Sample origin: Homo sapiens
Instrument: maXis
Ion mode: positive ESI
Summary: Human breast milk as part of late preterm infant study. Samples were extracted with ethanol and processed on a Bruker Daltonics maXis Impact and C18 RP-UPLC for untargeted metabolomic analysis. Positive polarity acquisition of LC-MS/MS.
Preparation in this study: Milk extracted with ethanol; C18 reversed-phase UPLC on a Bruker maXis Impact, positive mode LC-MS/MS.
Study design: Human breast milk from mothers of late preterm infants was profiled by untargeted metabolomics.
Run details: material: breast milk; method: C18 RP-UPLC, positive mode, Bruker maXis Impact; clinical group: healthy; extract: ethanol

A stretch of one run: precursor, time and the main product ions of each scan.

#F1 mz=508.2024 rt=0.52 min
120.0800 96
121.0837 10
149.0591 7
166.0857 100
167.0890 6
365.1077 17

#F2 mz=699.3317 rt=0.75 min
129.1014 6
240.1328 24
258.1405 5
339.1909 5
357.2135 100
358.2171 17
359.2195 7
365.1093 5

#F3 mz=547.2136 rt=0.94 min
146.0591 8
159.0927 6
188.0703 100
189.0724 11
205.0963 34

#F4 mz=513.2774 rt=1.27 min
115.0850 6
206.0922 5
209.0906 9
209.1115 7
212.0926 5
240.1404 7
246.1445 5
251.1132 10
268.1359 11
286.1541 14
311.1825 5
337.1603 5
365.1558 9
383.1675 12
400.1938 73
401.1996 17
511.1695 7
513.2790 100

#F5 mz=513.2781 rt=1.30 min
112.0862 4
115.0869 5
133.0589 5
154.0612 3
181.0974 6
209.0923 10
223.1229 3
226.1215 6
229.1190 3
233.0973 4
240.1457 11
246.1400 4
251.1099 11
252.1185 3
268.1406 17
269.1409 4
272.1312 3
285.1653 3
286.1505 17
354.1860 5
365.1578 6
366.1393 10
383.1641 9
384.1672 4
385.2225 4
400.1933 62
401.1959 13
451.2282 4
513.2781 100

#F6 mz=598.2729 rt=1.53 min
72.0819 13
136.0752 100
137.0789 9
144.0657 15
173.1235 4
189.0864 32
199.0723 57
200.0772 7
201.1190 4
217.0811 58
218.0859 8
235.1440 21
263.1393 12
265.1176 16
266.1201 7
270.1399 12
283.1286 43
284.1290 5
288.1578 5
298.1388 82
299.1432 14
316.1502 49
317.1541 9
479.2043 5
580.2617 5

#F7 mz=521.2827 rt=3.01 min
110.0709 5
136.0751 100
137.0777 14
141.1002 5
169.0981 9
174.0901 9
175.1181 14
192.0984 11
193.0961 6
207.1111 12
208.1134 5
235.1124 11
237.1232 56
238.1257 10
249.0829 5
266.1136 5
268.1736 4
286.1487 5
299.1404 8
366.1856 5
383.2052 8
400.2276 8
401.2368 7
490.2936 5

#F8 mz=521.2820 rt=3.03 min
101.0702 5
112.0849 5
119.0494 6
136.0754 100
137.0778 10
141.0977 5
143.1164 5
169.0977 16
174.0947 6
175.1183 10
192.0966 6
193.0974 4
207.1114 9
235.1107 13
236.1219 5
237.1221 54
238.1264 11
239.1534 6
249.0869 9
265.1202 7
268.1666 5
269.1255 6
299.1412 5
365.1709 4
383.2041 9
400.2273 7
434.2020 7
490.2872 7

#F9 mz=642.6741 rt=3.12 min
101.0706 5
130.0520 4
136.0756 49
137.0757 7
147.0766 23
192.1002 7
193.0953 4
207.1130 5
235.1054 9
237.1225 100
238.1247 12
244.1275 69
245.1294 9
265.1182 21
283.1394 5
299.1376 7
349.1474 7
428.1818 6
429.1909 4
478.7784 7
479.2754 6

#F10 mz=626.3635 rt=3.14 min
200.1389 3
226.1176 3
240.1440 3
251.1135 3
268.1393 8
354.1884 3
365.1545 8
366.1591 3
382.1841 6
433.2216 3
450.2447 4
467.2716 3
478.9915 2
513.2776 11
541.0064 7
622.0288 4
623.0312 60
624.0338 16
626.3625 100

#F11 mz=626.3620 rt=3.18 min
541.0104 11
622.0261 4
623.0320 100
624.0348 26
626.3577 4

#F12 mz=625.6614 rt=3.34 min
477.9895 6
540.0056 15
541.0098 4
558.0178 6
622.0283 100
623.0316 72
624.0363 14

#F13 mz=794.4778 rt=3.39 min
183.1484 7
211.1429 12
226.1177 24
228.1334 5
229.1166 4
246.1442 14
324.2278 5
354.1779 19
356.1936 4
357.1776 4
374.2037 5
454.2321 9
471.2567 93
472.2592 22
584.3398 5
677.3996 4
794.4785 100

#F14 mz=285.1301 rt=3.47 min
115.0555 5
135.0442 7
143.0470 7
201.0528 15
285.1306 100

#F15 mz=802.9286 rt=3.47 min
115.0851 6
183.1479 5
198.1217 11
226.1183 55
227.1190 5
230.1138 7
231.0966 4
248.1242 10
327.1667 10
328.1514 8
339.1984 4
345.1770 100
346.1795 19
436.2561 7
470.2418 4
555.3122 5
581.2857 5
598.3011 6
709.3344 5

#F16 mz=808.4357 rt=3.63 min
110.0706 35
136.0758 54
169.1324 46
183.1487 50
197.1275 34
205.1180 62
211.1435 54
230.1121 36
252.1084 43
280.1648 76
282.1805 44
298.1757 34
332.1829 40
346.1802 26
365.2072 50
413.7260 42
426.2365 27
427.7115 68
428.2141 34
448.2316 46
450.2128 36
476.2373 91
476.7384 46
525.7725 30
567.2909 31
572.3291 60
572.8309 40
576.2952 27
578.2685 69
615.3644 28
631.3189 28
640.3268 32
666.3557 26
691.3519 100
692.3558 39
729.4039 53

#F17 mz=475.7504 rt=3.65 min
86.0954 8
110.0705 43
141.1039 6
156.0998 7
166.0606 7
183.1145 5
184.0966 4
201.1231 100
202.1250 15
223.1564 16
226.0847 6
229.1180 7
229.1538 4
233.1402 6
244.0902 14
251.1503 22
252.1519 4
347.1849 5
348.1637 5
364.2219 5
365.1925 11
366.2039 4
466.2390 11

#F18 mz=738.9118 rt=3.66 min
70.0654 11
115.0839 9
147.1122 12
169.1323 19
183.1493 41
197.1284 11
198.1241 27
211.1428 91
212.1470 13
226.1180 51
226.1521 11
227.1013 18
244.1658 100
245.1698 11
310.2111 27
311.2123 11
323.1693 10
340.1856 24
422.2368 9
436.2539 8
452.2149 13
466.2448 7
469.2735 14
535.3210 14
565.2944 10
584.3073 41
584.8047 18
585.3036 14
600.2655 18
601.2915 8
633.8444 8
671.3488 7
687.3871 33
687.8729 17
699.3399 24
738.9078 80

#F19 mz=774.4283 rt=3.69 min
70.0663 9
129.1017 21
169.1317 8
183.1480 36
197.1307 11
198.1224 12
211.1437 57
212.1479 7
218.1489 10
226.1190 48
226.1547 49
227.1026 14
244.1684 20
310.2131 20
311.2114 9
315.2021 62
316.2061 12
323.1687 12
340.1890 13
407.2664 7
414.2665 8
451.2245 6
452.2116 7
469.2789 7
471.2319 6
535.3187 6
565.3049 8
600.2700 17
619.8301 38
620.3265 20
620.8375 8
687.3844 58
687.8839 37
688.3964 9
699.3442 10
774.4306 100

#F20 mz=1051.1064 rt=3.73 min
86.0981 2
183.1491 6
211.1440 18
212.1458 2
218.1138 5
226.1166 7
324.2314 5
325.1916 4
327.2043 3
354.1763 12
355.1883 3
414.2332 18
415.2346 4
453.2442 13
454.2539 3
455.2523 2
524.3192 2
535.2906 3
549.3311 3
552.3118 10
553.3183 3
566.3590 2
677.3990 3
776.4630 4
843.9909 2
844.4734 2
875.5333 6
876.5328 3
888.9935 11
889.4957 13
889.9974 6
890.4982 3
942.5476 2
994.5734 2
1043.1002 2
1051.1053 100

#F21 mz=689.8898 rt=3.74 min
130.0497 6
147.0760 14
211.1411 5
226.1190 10
227.1024 5
244.1286 100
245.1327 12
354.1762 18
407.1947 5
453.2491 16
504.2444 7
552.3110 11
677.4036 5

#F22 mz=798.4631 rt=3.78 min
116.0714 10
126.0506 6
197.1353 6
212.1385 10
213.1416 6
226.1201 38
227.1198 10
323.1721 54
324.1743 14
327.1693 9
341.1819 24
423.2411 6
436.2557 17
437.2620 7
438.2354 100
439.2371 19
440.2492 6
511.2871 9
523.3123 15
535.3149 13
684.4238 6

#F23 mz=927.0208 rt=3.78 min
226.1200 16
257.1243 7
295.1748 5
323.1746 19
324.1727 5
338.1841 4
341.1822 14
356.1920 7
436.2582 19
438.2349 100
439.2369 28
440.2414 7
791.4545 11

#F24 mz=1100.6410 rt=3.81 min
183.1485 23
185.1646 7
211.1443 21
213.1612 16
218.1131 13
226.1196 14
310.2121 42
311.2160 8
325.1879 5
354.1770 19
395.3014 9
414.2343 66
415.2366 15
423.2972 18
424.2985 5
436.2586 6
453.2464 24
454.2528 8
552.3146 29
553.3208 10
564.3154 5
663.3812 8
762.4543 9
875.5359 8
888.9949 44
889.4937 48
889.9939 22
890.4996 10
965.5543 7
974.6050 9
975.6071 7
994.0627 34
994.5637 40
995.0672 23
995.5662 11
1100.6389 100

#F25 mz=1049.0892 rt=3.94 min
169.1325 4
197.1244 5
226.0833 4
226.1151 5
243.1093 10
298.1757 6
323.1711 11
341.1818 9
372.1528 9
373.1579 5
426.2371 6
436.2550 6
438.2356 100
439.2397 21
440.2432 4
485.2344 12
501.2472 5
551.3203 4
572.3223 8
572.8326 6
598.3227 7
600.3169 13
645.3360 8
687.8779 6
701.8764 7
702.3821 5
729.4030 7
782.9147 4
783.4132 10
784.9431 8
785.4489 8
785.9468 6
862.4813 10
987.0234 5
1035.5696 8
1045.5814 4

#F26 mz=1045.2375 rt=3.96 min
197.1281 31
205.1179 27
243.1084 87
280.1657 40
298.1754 37
372.1514 100
415.2556 26
426.2365 62
438.2369 33
448.2313 25
485.2369 74
572.3323 68
572.8323 42
598.3212 53
644.8381 46
645.3405 34
687.3833 35
687.8840 26
701.3801 53
701.8837 36
711.4034 28
729.4083 32
782.9109 56
783.4116 49
783.9142 26
784.9456 75
785.4463 61
785.9500 32
862.4778 63
863.4838 25
881.4759 27
986.5231 29
987.0240 28
995.5247 33
996.0248 35
1045.2400 40

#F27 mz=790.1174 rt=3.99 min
129.1018 26
171.1142 15
181.0967 17
199.1077 20
217.1326 21
226.1173 46
244.1660 84
245.1269 15
268.1288 18
286.1402 14
294.1812 10
312.1954 11
339.2016 30
444.2399 20
475.7875 13
484.7913 31
485.2907 20
507.2242 38
508.2275 12
544.7943 23
545.2932 12
582.3628 54
583.3635 19
584.3528 12
612.3640 14
626.3860 17
631.3823 15
640.3751 47
640.8824 20
641.3765 18
725.4542 12
732.3425 15
753.4459 32
754.4471 16
770.4680 16
790.1174 100

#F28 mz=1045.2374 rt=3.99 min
132.0753 26
136.0748 22
169.1337 22
197.1286 24
230.1143 19
243.1088 59
280.1628 33
298.1767 37
372.1519 73
408.2283 19
415.2595 21
426.2358 45
438.2349 100
439.2382 22
464.2256 20
485.2361 41
572.3304 51
572.8328 32
598.3214 39
644.8359 28
687.3842 27
701.3795 32
701.8800 20
711.4040 18
729.4079 18
782.9112 33
783.4058 20
784.9474 60
785.4457 39
785.9437 25
862.4757 35
863.4908 19
933.5188 21
987.0135 18
995.5278 19
996.0312 22

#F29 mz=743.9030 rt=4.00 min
157.0967 21
181.0966 9
185.0922 37
187.1440 7
199.1092 8
217.1331 12
226.1181 29
242.1137 11
244.1657 42
245.1288 14
245.1686 6
250.1176 7
258.1456 7
268.1293 100
269.1323 15
286.1400 92
287.1429 14
339.2029 24
353.2184 10
357.2502 6
363.2029 10
371.2296 27
372.2353 6
381.2140 43
382.2168 10
399.2241 31
400.2284 7
507.2250 36
508.2289 13
544.7939 15
545.2956 11
582.3631 38
583.3661 15
732.3401 16
733.3422 7
743.9015 25

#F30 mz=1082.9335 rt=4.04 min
169.1329 36
197.1288 51
205.1185 40
228.1340 47
230.1130 35
280.1658 46
298.1754 55
356.1930 52
372.1534 35
415.2580 50
426.2357 76
448.2320 37
468.2104 38
485.2394 100
572.3323 85
572.8293 56
598.3210 82
666.3663 39
701.3816 58
701.8821 39
711.4062 60
729.4067 47
757.9197 56
758.4211 50
784.9456 99
785.4477 86
785.9501 46
839.4567 68
839.9560 67
840.4587 41
862.4808 86
863.4840 46
933.5206 40
938.5314 40
1052.5686 44
1082.9346 55

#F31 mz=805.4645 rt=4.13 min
130.0643 4
141.1025 7
147.0761 13
226.1190 13
227.1019 5
233.1291 7
244.1293 100
245.1319 13
272.1740 8
300.1707 12
354.1799 19
369.1922 14
387.2027 10
407.1956 4
453.2501 9
454.2493 4
468.2629 9
504.2458 14
505.2513 6
552.3142 11

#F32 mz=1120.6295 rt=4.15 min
86.0972 31
197.1273 30
199.1806 66
205.1170 30
227.1752 55
243.1093 33
280.1668 36
298.1768 38
341.2193 41
372.1529 33
415.2565 36
426.2383 59
485.2373 31
572.3318 61
572.8320 48
598.3228 77
666.3640 32
711.4059 56
729.4100 35
757.9182 43
758.4218 37
784.9460 98
785.4465 100
785.9498 42
814.4614 48
814.9645 32
824.4943 33
862.4807 71
863.4900 35
866.4784 34
895.9963 58
896.4999 57
897.0040 31
933.5250 30
1109.1184 35
1120.6313 72

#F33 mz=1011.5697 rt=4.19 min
226.1189 21
244.1659 17
257.1260 7
309.1567 10
323.1708 12
327.1676 11
356.1960 6
373.1909 7
390.2205 5
408.2630 6
436.2570 22
437.2647 5
469.2755 16
470.2833 5
493.2770 5
501.2506 15
502.2571 6
511.2875 20
512.2853 5
572.3233 8
600.3202 51
601.3232 14
602.3247 6
624.3748 13
687.3853 100
687.8865 66
688.3889 34
688.8873 9
728.9083 7
729.4076 5
773.4274 12
773.9326 12
830.4737 9
905.4905 6
946.5450 10
947.5449 5

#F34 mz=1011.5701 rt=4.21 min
138.0531 7
204.0861 6
226.1183 31
244.1674 22
257.1263 8
309.1543 8
323.1755 16
327.1661 12
366.1437 9
373.1895 7
436.2578 27
437.2600 7
469.2781 20
470.2773 6
501.2506 14
502.2567 8
511.2878 16
512.2963 8
572.3250 8
583.2906 6
600.3220 66
601.3235 19
602.3341 7
624.3666 8
687.3846 100
687.8867 81
688.3896 44
688.8934 10
773.4293 17
773.9282 11
774.4315 8
825.4298 7
829.9758 9
830.4747 7
905.4968 7
946.5424 11

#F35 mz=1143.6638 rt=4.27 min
226.1211 8
233.1292 32
261.1237 58
262.1269 11
279.1340 13
300.1709 9
354.1812 16
355.1809 6
369.1930 15
376.1877 100
377.1926 23
387.2056 11
453.2461 13
468.2621 18
469.2715 6
475.2581 20
476.2586 7
486.2709 8
524.3186 4
552.3176 19
553.3146 7
663.4194 7
712.9419 6
762.4612 6
856.5084 8
856.9998 7
900.5244 4
906.0350 14
906.5375 11
927.5142 6
955.5682 14
956.0745 14
956.5719 8
957.0811 6
1085.6339 5
1143.6669 26

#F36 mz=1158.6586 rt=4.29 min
86.0970 15
199.1806 59
227.1759 100
298.1759 19
340.2608 30
415.2578 22
426.2363 30
454.3034 23
485.2361 20
572.3331 35
572.8351 23
582.3633 17
598.3244 18
666.3663 18
694.3788 17
711.4060 36
784.9463 69
785.4490 57
785.9507 22
814.4659 23
814.9650 18
824.4943 23
862.4835 54
863.4863 22
866.4798 17
866.9819 22
871.0081 32
871.5114 30
933.5184 16
937.5784 21
952.5383 40
953.0415 40
953.5429 23
1143.6569 74
1144.6591 39
1158.6562 73

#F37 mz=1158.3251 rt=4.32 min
86.0958 26
199.1810 67
205.1174 16
227.1760 100
280.1667 20
298.1776 33
340.2633 36
415.2593 20
426.2345 33
454.3067 29
485.2374 22
572.3295 27
572.8331 18
582.3734 19
598.3253 21
666.3715 19
711.4125 25
729.4125 21
784.9474 57
785.4488 56
785.9496 21
814.4639 20
814.9671 20
824.4895 20
862.4825 56
863.4780 20
871.0060 25
871.5184 30
872.0110 21
933.5233 21
952.5394 29
953.0403 41
1143.6616 75
1144.6670 51
1145.6681 19
1158.3278 43

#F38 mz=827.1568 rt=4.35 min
86.0970 18
169.1334 30
197.1284 18
198.1238 31
199.1812 46
211.1436 25
226.1192 87
227.1767 33
244.1654 41
268.1668 23
282.1819 29
339.2034 19
340.1887 23
367.2356 33
388.7380 34
389.2414 16
402.7545 16
410.2404 53
445.2811 35
445.7848 16
452.2889 20
471.7536 17
493.8074 15
501.8228 18
508.3519 16
523.3268 16
578.3325 19
584.3088 100
584.8117 67
585.3121 35
600.2714 23
636.4097 35
677.3990 38
682.3733 21
699.3401 20
776.4720 42

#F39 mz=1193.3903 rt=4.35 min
126.0536 10
138.0546 47
144.0654 6
168.0651 46
169.1335 4
186.0772 23
197.1285 5
204.0872 61
205.0899 5
325.1880 13
366.1411 100
367.1461 15
396.2257 11
407.1697 5
509.3123 7
622.3912 5
679.4169 6
731.2739 6

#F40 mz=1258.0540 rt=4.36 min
138.0552 26
168.0652 29
186.0732 9
204.0867 33
228.1344 75
229.1390 10
298.2149 14
299.1709 100
313.1853 11
366.1396 68
384.2623 10
412.2566 66
413.2643 11
426.2361 9
426.2711 20
448.2314 8
497.3507 15
525.3428 44
526.3479 14
529.2993 9
638.4209 25
666.3605 10
752.4700 8
784.9435 21
785.4458 27
785.9496 8
862.4785 24
863.4924 8
866.4785 10
866.9833 13
1021.0962 11
1102.1267 14
1143.6571 23
1144.6694 13
1155.1500 8
1258.0524 14
